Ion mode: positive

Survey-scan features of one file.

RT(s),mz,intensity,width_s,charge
1067,406.331,2.7e1,5,-
1067,518.461,2.7e1,7,-
1067,481.445,1.9e1,4,-
1067,742.693,1.9e1,5,-
1067,587.506,4.5e1,8,-
1067,556.567,3.3e1,4,-
1067,528.409,2.9e1,3,-
1067,217.105,2.8e1,7,-
1067,498.495,2.7e1,4,-
1067,484.385,2.5e1,5,-
1067,733.564,2.0e1,3,-
1067,106.088,1.9e1,4,-
1069,744.568,1.9e1,4,-
1070,330.887,4.8e1,3,-
1070,479.713,3.6e1,3,-
1070,108.960,2.4e1,6,-
1071,156.967,4.3e1,6,-
1071,429.735,3.4e1,6,-
1071,399.819,2.4e1,5,-
1072,259.886,4.7e1,7,-
1072,171.995,4.6e1,2,-
1073,339.813,1.3e1,3,-
1073,356.827,1.9e1,4,-
1073,139.469,1.8e1,5,-
1074,133.930,4.5e1,4,-
1074,201.011,1.6e1,4,-
1074,547.637,1.2e1,4,-
1074,457.709,6.1e0,4,-
1074,286.889,4.3e1,4,-
1074,129.959,1.9e1,9,-
1075,102.510,1.0e1,4,-
1075,117.933,2.6e1,3,-
1075,410.771,1.4e1,4,-
1076,301.890,2.2e1,5,-
1076,414.765,1.2e1,5,-
1076,404.801,1.8e1,4,-
1076,375.799,1.5e1,4,-
1077,109.022,2.1e1,3,-
1077,330.805,1.4e1,5,-
1077,494.810,3.8e1,7,-
1077,463.719,1.5e1,4,-
1078,256.895,3.1e1,3,-
1078,131.973,3.1e1,14,-
1078,145.930,4.5e1,10,-
1078,304.887,4.3e1,14,-
1078,110.519,3.8e1,12,-
1078,144.985,2.7e1,11,-
1078,318.793,2.5e1,5,-
1078,200.999,2.3e1,3,-
1078,122.963,1.3e1,6,-
1079,163.994,2.5e1,7,-
1079,109.020,1.6e1,5,-
1079,103.958,1.6e1,4,-
1079,139.990,2.6e1,5,-
1079,102.013,2.0e1,10,-
1079,247.867,1.4e1,4,-
1079,105.962,1.1e1,5,-
1080,512.821,3.7e1,3,-
1080,130.010,1.4e1,7,-
1080,125.473,9.1e0,3,-
1080,263.867,3.7e1,6,-
1080,318.799,2.7e1,6,-
1080,138.995,1.9e1,9,-
1080,405.780,9.1e0,6,-
1081,206.914,6.1e0,4,-
1081,127.455,1.8e1,14,-
1082,140.961,2.8e1,9,-
1082,257.885,1.3e1,4,-
1082,100.012,1.1e1,6,-
1082,148.971,8.1e0,12,-
1082,299.904,2.6e1,7,-
1082,334.790,1.8e1,2,-
1082,127.972,1.7e1,5,-
1082,420.796,1.5e1,4,-
1084,149.956,2.7e1,6,-
1084,597.650,2.1e1,4,-
1084,288.885,1.8e1,3,-
1084,125.970,1.2e1,4,-
1084,187.953,8.1e0,4,-
1084,264.874,1.1e1,6,-
1085,102.014,2.2e1,3,-
1085,144.982,2.1e1,5,-
1085,494.809,1.4e1,3,-
1086,276.901,3.3e1,10,-
1086,180.993,1.0e1,4,-
1086,125.474,9.1e0,2,-
1086,234.950,7.1e0,4,-
1086,244.871,3.5e1,4,-
1086,200.421,7.1e0,4,-
1087,480.719,3.4e1,12,-
1087,131.930,1.2e1,6,-
1087,109.019,1.0e1,5,-
1087,143.965,4.3e1,4,-
1088,117.966,1.7e1,3,-
1088,361.794,1.4e1,9,-
1088,149.952,2.2e1,9,-
1089,145.932,2.7e1,3,-
1089,509.715,2.2e1,5,-
1089,183.984,1.5e1,5,-
1089,404.796,1.2e1,3,-
1089,117.933,1.9e1,3,-
1090,361.788,1.0e1,4,-
1090,642.635,7.1e0,4,-
1090,263.866,4.7e1,7,-
1090,259.887,4.5e1,7,-
1090,241.883,2.6e1,4,-
1090,156.966,2.6e1,5,-
1090,248.862,1.1e1,4,-
1091,364.802,1.2e1,5,-
1091,125.966,8.1e0,4,-
1091,126.965,1.4e1,5,-
1091,296.847,9.1e0,4,-
1091,143.041,5.6e0,4,-
1092,115.969,4.4e1,21,-
1092,102.012,1.1e1,5,-
1092,127.966,7.1e0,3,-
1093,218.870,1.4e1,5,-
1093,124.956,8.7e0,4,-
1093,597.641,1.0e1,7,-
1094,143.966,4.3e1,4,-
1094,421.798,8.8e0,5,-
1094,169.977,1.2e1,5,-
1094,137.965,1.0e1,3,-
1094,147.965,9.1e0,4,-
1094,135.947,6.9e0,3,-
1095,453.778,2.4e1,5,-
1095,111.970,5.1e1,9,-
1095,158.003,1.7e1,7,-
1095,131.967,1.1e1,7,-
1095,153.947,7.1e0,6,-
1095,136.456,4.7e0,4,-
1096,408.787,4.8e1,12,-
1096,363.787,3.4e1,4,-
1096,138.986,1.2e1,4,-
1097,263.867,4.6e1,7,-
1097,114.967,3.8e1,11,-
1097,117.937,2.9e1,6,-
1097,318.797,2.5e1,4,-
1097,305.889,1.6e1,5,-
1097,149.989,6.1e0,4,-
1098,165.982,8.1e0,5,-
1099,100.955,5.1e0,4,-
1099,137.968,1.2e1,5,-
1099,172.002,9.1e0,6,-
1099,435.717,7.1e0,5,-
1100,248.865,1.0e1,4,-
1100,414.751,9.1e0,6,-
1100,124.964,6.1e0,5,-
1101,303.885,1.7e1,3,-
1101,103.956,6.1e0,6,-
1101,184.007,5.2e0,5,-
1102,102.095,6.1e0,8,-
1102,300.896,6.1e0,6,-
1102,145.937,4.9e1,7,-
1102,102.013,9.1e0,3,-
1102,105.953,5.1e0,3,-
1103,169.981,1.2e1,5,-
1103,263.863,3.4e1,6,-
1103,154.991,3.0e1,4,-
1103,187.958,7.1e0,4,-
1103,160.969,5.4e0,6,-
1104,453.782,1.4e1,7,-
1105,182.976,4.7e1,4,-
1105,115.964,2.2e1,6,-
1105,262.862,1.3e1,4,-
1105,247.872,1.0e1,5,-
1105,112.013,1.2e1,2,-
1106,116.975,6.5e0,3,-
1106,313.844,5.1e0,3,-
1107,480.697,8.6e0,3,-
1107,103.961,7.9e0,5,-
1107,100.509,7.1e0,7,-
1108,111.972,3.1e1,9,-
1108,108.962,5.2e0,3,-
1109,112.957,1.8e1,5,-
1109,480.715,1.2e1,4,-
1109,101.962,7.1e0,3,-
1109,145.934,3.5e1,7,-
1110,158.002,1.3e1,3,-
1110,263.869,2.7e1,7,-
1110,108.966,1.0e1,3,-
1110,141.003,8.1e0,3,-
1110,116.944,4.8e0,3,-
1111,131.980,5.1e0,4,-
1112,135.950,2.3e1,5,-
1112,287.886,1.3e1,3,-
1112,112.960,1.3e1,4,-
1113,146.935,2.2e1,6,-
1113,106.998,5.1e0,5,-
1113,275.889,1.0e1,6,-
1114,142.963,4.2e1,18,-
1114,107.949,1.7e1,6,-
1114,100.512,7.1e0,3,-
1115,363.790,1.5e1,4,-
1115,139.022,9.1e0,5,-
1115,114.973,2.2e1,3,-
1115,101.962,1.1e1,5,-
1116,235.873,1.4e1,5,-
1116,291.867,9.1e0,3,-
1116,101.971,8.5e0,6,-
1116,140.958,7.1e0,6,-
1116,130.965,4.9e1,10,1
1116,265.876,6.1e0,4,-
1117,217.863,7.1e0,4,-
1117,262.865,1.7e1,4,-
1118,108.960,6.1e0,7,-
1118,146.942,2.3e1,7,-
1119,139.968,4.5e1,6,-
1119,154.975,1.5e1,5,-
1119,141.001,7.1e0,5,-
1119,143.960,4.4e1,50,-
1119,112.956,1.8e1,9,-
1119,106.990,7.0e0,4,-
1120,512.843,5.1e0,3,-
1121,100.933,2.4e1,22,-
1121,163.944,1.1e1,9,-
1121,102.010,7.1e0,6,-
1121,218.862,5.1e0,4,-
1121,217.862,1.2e1,6,-
1121,208.943,5.1e0,3,-
1122,246.864,3.0e1,10,-
1122,114.965,2.2e1,7,-
1122,140.995,1.6e1,7,-
1122,140.952,8.1e0,6,-
1122,261.864,5.3e0,7,-
1122,139.966,3.5e1,15,-
1123,112.965,1.2e1,6,-
1123,119.947,7.1e0,6,-
1123,159.973,1.7e1,5,-
1123,184.980,1.1e1,5,-
1125,111.967,1.3e1,6,-
1126,182.976,2.6e1,3,-
1126,146.934,2.4e1,7,-
1126,112.959,1.2e1,4,-
1126,140.960,8.2e0,5,-
1127,107.953,2.0e1,11,-
1127,157.997,9.0e0,4,-
1128,159.965,2.1e1,4,-
1128,135.946,4.4e1,24,-
1129,258.885,2.9e1,18,-
1131,158.002,9.1e0,3,-
1131,116.953,6.0e0,4,-
1132,235.864,9.1e0,4,-
1132,107.954,2.6e1,7,-
1132,241.884,1.8e1,10,-
1133,111.028,7.1e0,7,-
1133,156.970,6.1e0,5,-
1133,129.953,5.1e0,6,-
1133,140.992,8.6e0,3,-
1133,303.880,6.1e0,4,-
1134,146.940,2.6e1,4,-
1134,130.011,7.1e0,4,-
1134,106.992,7.1e0,3,-
1136,139.969,2.3e1,7,-
1136,246.861,1.5e1,4,-
1137,414.746,8.1e0,2,-
1137,105.942,6.7e0,2,-
1138,163.941,1.8e1,3,-
1138,128.953,4.6e1,20,-
1139,259.888,7.2e0,6,-
1139,145.932,4.9e1,13,-
1140,114.971,1.2e1,6,-
1140,111.973,9.1e0,5,-
1141,143.956,3.6e1,5,-
1141,107.953,2.4e1,22,-
1141,135.946,3.7e1,5,-
1141,137.961,5.6e0,2,-
1142,142.965,2.3e1,10,-
1142,116.947,7.1e0,3,-
1143,408.792,1.3e1,6,-
1143,119.945,6.1e0,6,-
1144,186.962,2.6e1,6,-
1144,130.011,5.1e0,3,-
1145,135.948,4.1e1,16,-
1145,106.991,1.1e1,4,-
1146,184.984,1.0e1,3,-
1147,139.023,1.0e1,5,-
1147,116.943,6.1e0,6,-
1147,137.965,5.1e0,5,-
1148,129.041,5.1e0,5,-
1148,258.888,1.8e1,4,-
1148,114.975,8.3e0,3,-
1149,137.962,8.5e0,5,-
1149,262.857,1.4e1,3,-
1150,100.930,1.8e1,5,-
1151,163.941,2.4e1,3,-
1151,139.964,1.7e1,4,-
1151,102.014,8.1e0,6,-
1154,111.027,5.1e0,6,-
1154,114.967,1.4e1,11,-
1156,100.934,2.2e1,7,-
1156,102.088,8.1e0,3,-
1156,139.022,8.0e0,6,-
1156,112.949,6.3e0,6,-
1156,137.968,6.1e0,6,-
1156,125.972,5.1e0,4,-
1157,129.042,5.1e0,3,-
1157,236.939,5.1e0,5,-
1157,111.027,5.1e0,6,-
1159,163.940,2.0e1,3,-
1159,145.930,4.8e1,13,-
1159,100.931,1.8e1,5,-
1159,106.996,1.1e1,6,-
1159,112.959,7.1e0,5,-
1160,106.992,6.1e0,5,-
1161,163.946,1.5e1,3,-
1161,139.964,1.2e1,5,-
1161,512.839,5.1e0,3,-
1161,146.935,1.8e1,6,-
1162,144.953,6.7e0,4,-
1163,143.961,2.9e1,5,-
1163,107.952,2.0e1,5,-
1163,159.965,1.3e1,7,-
1164,154.963,8.1e0,5,-
1164,111.034,7.1e0,4,-
1165,163.942,1.7e1,3,-
1165,193.920,6.1e0,4,-
1165,115.968,7.1e0,4,-
